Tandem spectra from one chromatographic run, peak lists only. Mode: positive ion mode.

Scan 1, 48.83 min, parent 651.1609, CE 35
(271.0833, 999);(272.2069, 391);(411.3428, 31)
(434.2592, 22);(464.4922, 37);(468.3430, 34)
(519.2918, 374);(520.2390, 422);(562.0707, 22)
(566.4384, 51);(591.3337, 22);(634.3454, 43)
(635.3455, 22)

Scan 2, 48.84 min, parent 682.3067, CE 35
(258.1786, 23);(286.1466, 95);(301.1532, 999)
(302.1302, 118);(433.2295, 28);(463.1272, 43)
(505.1956, 41);(549.1772, 571);(550.1472, 93)
(595.1489, 77);(649.2859, 85)

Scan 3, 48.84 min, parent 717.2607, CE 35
(641.3134, 21);(685.3095, 999)

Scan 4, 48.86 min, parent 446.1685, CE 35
(152.9595, 105);(181.1084, 749);(189.0359, 114)
(205.0996, 999);(247.0468, 649);(248.0182, 117)
(266.1309, 107);(271.1990, 122);(289.0762, 591)
(375.0735, 212);(393.0764, 723);(411.0245, 120)
(428.3436, 108);(428.9486, 135)

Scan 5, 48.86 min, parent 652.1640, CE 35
(271.0977, 999);(272.1205, 142);(405.1004, 32)
(433.1114, 75);(467.2711, 38);(475.2754, 60)
(497.3812, 23);(519.2712, 694);(520.3691, 150)
(565.2128, 41);(633.4134, 84)

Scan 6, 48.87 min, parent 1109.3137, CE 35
(724.6889, 999)

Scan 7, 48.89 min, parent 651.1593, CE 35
(271.1565, 999);(272.2031, 161);(475.3947, 28)
(510.3092, 24);(519.1560, 706);(520.1889, 186)
(565.3356, 53)

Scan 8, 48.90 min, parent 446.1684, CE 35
(152.9939, 83);(181.0647, 767);(188.9834, 113)
(205.0511, 999);(247.0627, 608);(248.0843, 81)
(266.1100, 132);(271.0641, 109);(289.1891, 553)
(375.1212, 175);(393.0721, 673);(418.3500, 84)
(428.2965, 121);(428.9911, 123)

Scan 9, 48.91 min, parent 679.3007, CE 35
(401.2250, 40);(464.4058, 129);(490.2803, 101)
(508.1656, 78);(522.2753, 275);(603.3741, 42)
(611.3475, 52);(619.2639, 23);(629.3107, 116)
(643.3764, 65);(647.2825, 999);(661.2784, 32)

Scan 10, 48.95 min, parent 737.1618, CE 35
(271.0826, 999);(433.2466, 48);(475.1245, 36)
(489.1786, 63);(519.1818, 658);(651.2852, 156)
(693.2415, 35);(719.1458, 43)

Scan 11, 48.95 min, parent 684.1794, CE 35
(286.0698, 106);(287.1004, 97);(288.2050, 65)
(301.1473, 969);(302.1329, 999);(303.1089, 794)
(304.1958, 186);(507.2150, 46);(549.2386, 131)
(550.3065, 322);(551.2335, 881);(552.1565, 499)
(597.1776, 101);(598.2092, 50)

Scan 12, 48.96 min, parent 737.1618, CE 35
(271.0889, 999);(272.1941, 39);(433.1389, 36)
(475.2187, 33);(489.1769, 52);(519.1611, 656)
(520.2593, 36);(651.1265, 164);(693.1386, 29)
(719.1619, 40)

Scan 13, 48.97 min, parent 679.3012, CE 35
(401.2740, 48);(464.3323, 149);(490.3190, 117)
(508.2343, 82);(522.2571, 305);(603.3845, 43)
(611.2590, 50);(619.3542, 27);(629.3797, 113)
(643.3456, 75);(647.3070, 999);(661.3369, 31)

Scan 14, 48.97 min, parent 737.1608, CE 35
(271.0851, 999);(433.1959, 42);(475.2194, 31)
(489.2062, 55);(519.1504, 610);(651.2409, 156)
(693.2102, 24);(719.2325, 41)

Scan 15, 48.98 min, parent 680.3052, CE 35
(401.2510, 42);(464.3139, 125);(490.2911, 81)
(508.1566, 91);(522.3011, 317);(523.3748, 37)
(603.3040, 41);(611.3287, 48);(619.3132, 30)
(629.3354, 98);(643.3093, 92);(647.2820, 999)
(648.3795, 139);(661.2918, 41)

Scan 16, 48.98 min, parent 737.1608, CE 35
(271.1012, 999);(272.1191, 43);(433.1416, 47)
(475.2439, 36);(489.2015, 56);(519.1836, 677)
(520.1912, 45);(651.1688, 173);(693.1340, 29)
(719.1607, 38)

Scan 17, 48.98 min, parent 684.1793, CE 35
(286.1443, 104);(287.0808, 74);(288.2124, 61)
(301.0993, 999);(302.1411, 962);(303.1492, 793)
(304.1471, 138);(435.2838, 43);(465.2180, 60)
(549.1440, 165);(550.3013, 350);(551.2076, 889)
(552.1399, 324);(597.2360, 120)

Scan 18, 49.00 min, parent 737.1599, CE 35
(271.1225, 999);(433.1778, 47);(475.2039, 33)
(489.2341, 47);(519.1815, 602);(651.1431, 154)
(693.1906, 28);(719.1582, 38)

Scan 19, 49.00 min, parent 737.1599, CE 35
(271.0816, 999);(272.1071, 62);(433.1236, 40)
(475.2234, 35);(489.2410, 49);(519.1667, 612)
(520.1556, 73);(651.1507, 161);(693.1826, 30)
(719.1696, 40)

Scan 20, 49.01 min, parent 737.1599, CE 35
(271.0821, 999);(272.1284, 841);(273.1638, 38)
(434.1971, 60);(476.2404, 42);(489.2675, 35)
(490.2025, 78);(519.2278, 330);(520.1776, 930)
(521.2907, 43);(651.2740, 41);(652.2001, 274)
(694.2709, 50);(720.1745, 74)

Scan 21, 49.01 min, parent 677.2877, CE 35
(435.1813, 431);(487.2590, 503);(560.9661, 394)
(589.5803, 503);(605.2217, 999);(646.7645, 431)
(659.0439, 598);(659.8070, 397)

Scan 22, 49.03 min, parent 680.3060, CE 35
(401.1919, 54);(464.2637, 128);(465.3720, 36)
(490.2256, 84);(508.1509, 88);(522.2456, 330)
(523.2542, 87);(603.2818, 54);(611.3378, 47)
(629.2867, 97);(643.3278, 88);(647.2970, 999)
(648.4072, 306);(661.3823, 37)

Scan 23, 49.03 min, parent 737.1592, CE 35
(271.1427, 999);(272.0849, 711);(434.2361, 40)
(476.2090, 60);(489.2161, 31);(490.2540, 64)
(519.1830, 297);(520.1523, 885);(521.2859, 56)
(651.3060, 44);(652.1850, 262);(653.1527, 29)
(694.1089, 59);(720.0895, 64)

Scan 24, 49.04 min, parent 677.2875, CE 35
(314.1144, 350);(317.0357, 464);(627.0118, 811)
(634.1879, 541);(645.2936, 999);(649.7737, 503)

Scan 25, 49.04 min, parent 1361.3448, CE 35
(658.2268, 999)

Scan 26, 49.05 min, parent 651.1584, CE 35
(271.0914, 999);(272.1068, 650);(273.2050, 336)
(314.2676, 38);(404.8256, 59);(435.0021, 90)
(477.4355, 91);(500.9409, 53);(503.1722, 42)
(519.1725, 164);(520.4112, 429);(521.2925, 736)
(567.1964, 79);(609.4627, 55)

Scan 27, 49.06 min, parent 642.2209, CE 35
(204.1724, 38);(234.1134, 38);(252.2435, 137)
(270.1635, 20);(416.2880, 67);(434.2334, 423)
(460.2647, 23);(478.2334, 116);(598.2083, 999)

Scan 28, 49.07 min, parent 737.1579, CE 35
(271.1316, 999);(272.1014, 790);(273.1982, 120)
(433.1591, 32);(434.2357, 51);(490.1857, 80)
(519.1622, 305);(520.1833, 836);(521.1447, 179)
(651.6227, 77);(652.2575, 210);(653.2203, 69)
(694.1803, 47);(720.2177, 58)

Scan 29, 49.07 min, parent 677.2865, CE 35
(355.2664, 405);(413.4513, 491);(418.2803, 319)
(429.2628, 350);(487.5217, 399);(589.5821, 290)
(616.5298, 999);(633.0157, 261);(663.4302, 261)

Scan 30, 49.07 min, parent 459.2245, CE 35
(133.0683, 21);(135.0261, 166);(175.1099, 211)
(193.0746, 317);(211.1325, 999);(230.9562, 52)
(415.3981, 44);(423.2295, 170);(441.2204, 270)

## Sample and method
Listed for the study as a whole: Petroselinum crispum, blank sample
Acquired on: LTQ-FT (Thermo Fisher Scientific)
This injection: organism: Petroselinum crispum; tissue: shoot; cultivar: Paramount; treatment: cultivation shelf grown
Project: LC-MS analysis of parsley
